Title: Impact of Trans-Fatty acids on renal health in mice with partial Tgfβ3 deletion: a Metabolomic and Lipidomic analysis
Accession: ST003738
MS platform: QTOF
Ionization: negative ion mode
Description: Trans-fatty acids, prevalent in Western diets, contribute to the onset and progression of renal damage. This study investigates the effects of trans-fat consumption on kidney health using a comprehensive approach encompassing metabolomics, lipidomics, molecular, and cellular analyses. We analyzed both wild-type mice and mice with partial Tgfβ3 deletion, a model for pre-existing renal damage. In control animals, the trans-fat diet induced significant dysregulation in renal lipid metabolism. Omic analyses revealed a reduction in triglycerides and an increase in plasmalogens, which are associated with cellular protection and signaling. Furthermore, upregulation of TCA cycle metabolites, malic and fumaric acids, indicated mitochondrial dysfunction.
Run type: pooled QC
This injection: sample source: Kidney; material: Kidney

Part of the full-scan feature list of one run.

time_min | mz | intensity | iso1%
16.54 | 726.544 | 2.0e4 | 44
16.57 | 857.609 | 1.1e4 | -
16.59 | 750.546 | 2.0e5 | 43
16.59 | 896.473 | 5.2e3 | 43
16.61 | 818.531 | 1.4e4 | 46
16.61 | 895.467 | 4.0e3 | -
16.61 | 886.521 | 4.0e3 | -
16.62 | 744.554 | 2.0e4 | 47
16.69 | 788.545 | 3.2e4 | 45
16.69 | 881.609 | 8.6e3 | -
16.74 | 788.385 | 4.8e3 | 55
16.74 | 753.558 | 4.8e3 | -
16.77 | 779.489 | 9.0e3 | 48
16.82 | 798.413 | 8.9e3 | 48
16.82 | 808.442 | 6.2e3 | 50
16.82 | 753.490 | 4.8e3 | 43
16.87 | 794.570 | 1.5e4 | 45
16.96 | 864.612 | 1.8e4 | 51
16.96 | 638.573 | 5.6e3 | 46
16.97 | 834.614 | 9.7e3 | -
17.01 | 829.645 | 4.4e4 | 54
17.02 | 897.630 | 4.2e3 | 57
17.04 | 832.608 | 7.1e4 | 46
17.04 | 900.594 | 6.4e3 | -
17.14 | 849.669 | 5.7e3 | 45
17.14 | 904.617 | 4.8e3 | 60
17.16 | 817.639 | 3.9e3 | 54
17.22 | 1016.725 | 1.4e4 | 61
17.26 | 828.656 | 5.6e3 | -
17.26 | 729.490 | 4.3e3 | 43
17.27 | 892.619 | 2.7e4 | 50
17.27 | 755.489 | 8.4e3 | 41
17.27 | 764.385 | 6.0e3 | 42
17.29 | 774.414 | 8.8e3 | 50
17.29 | 1050.150 | 4.5e3 | -
17.31 | 784.442 | 5.3e3 | 53
17.34 | 855.660 | 3.8e4 | 51
17.34 | 776.559 | 2.1e4 | 51
17.51 | 875.685 | 4.9e3 | 57
17.52 | 373.954 | 5.7e3 | -
17.56 | 664.589 | 3.0e4 | 44
17.56 | 763.505 | 8.3e3 | 51
17.57 | 888.624 | 3.0e4 | 47
17.61 | 728.560 | 9.6e3 | 44
17.64 | 858.623 | 6.2e3 | 52
17.74 | 790.401 | 7.6e3 | 44
17.76 | 800.429 | 1.0e4 | 52
17.76 | 779.575 | 4.8e3 | -
17.77 | 781.505 | 9.7e3 | 47
17.77 | 755.505 | 4.4e3 | 50
17.82 | 690.605 | 3.3e4 | 44
17.82 | 789.526 | 8.2e3 | 50
17.86 | 824.429 | 1.4e4 | 49
17.86 | 834.458 | 1.3e4 | 51
17.86 | 805.505 | 1.2e4 | 48
17.86 | 779.502 | 8.5e3 | -
17.86 | 810.455 | 8.2e3 | 54
17.86 | 820.478 | 5.1e3 | 48
17.87 | 814.401 | 6.9e3 | 56
17.89 | 854.672 | 5.8e3 | -
17.91 | 843.659 | 7.1e3 | -
17.91 | 780.505 | 4.2e3 | -
17.99 | 899.646 | 9.6e3 | 48
18.02 | 831.661 | 1.1e5 | 50
18.07 | 1018.740 | 4.9e3 | 66
18.12 | 906.634 | 3.4e4 | 51
18.31 | 678.604 | 6.4e3 | 48
18.37 | 826.444 | 5.0e3 | 49
18.46 | 666.605 | 3.5e4 | 43
18.46 | 765.521 | 9.4e3 | 54
18.46 | 755.492 | 4.4e3 | 46
18.56 | 890.639 | 1.4e4 | 53
18.66 | 857.677 | 1.0e5 | 49
18.66 | 925.662 | 9.3e3 | -
18.69 | 856.686 | 1.1e4 | -
18.71 | 791.537 | 9.9e3 | -
18.71 | 694.626 | 4.4e3 | 20
18.74 | 926.665 | 5.1e3 | -
18.82 | 264.966 | 5.3e3 | -
18.86 | 532.020 | 5.6e3 | -
18.91 | 383.982 | 2.9e4 | -
18.96 | 845.675 | 1.7e4 | 51
19.02 | 692.621 | 8.1e4 | 43
19.02 | 791.537 | 1.8e4 | 51
19.02 | 781.508 | 8.2e3 | 55
19.02 | 709.610 | 5.3e3 | 53
19.02 | 682.591 | 4.5e3 | 47
19.11 | 712.646 | 4.3e3 | 50
19.17 | 680.620 | 8.8e3 | 49
19.29 | 299.935 | 4.1e3 | -
19.37 | 384.983 | 8.0e3 | -
19.44 | 309.963 | 9.5e3 | -
19.46 | 373.954 | 9.2e3 | 29
19.46 | 385.981 | 4.9e3 | -
19.47 | 355.029 | 3.9e3 | -
19.49 | 338.985 | 6.7e3 | -
19.49 | 294.994 | 5.0e3 | -
19.66 | 927.677 | 8.4e3 | 56
19.69 | 859.692 | 8.2e4 | 49
19.82 | 694.636 | 6.8e4 | 44
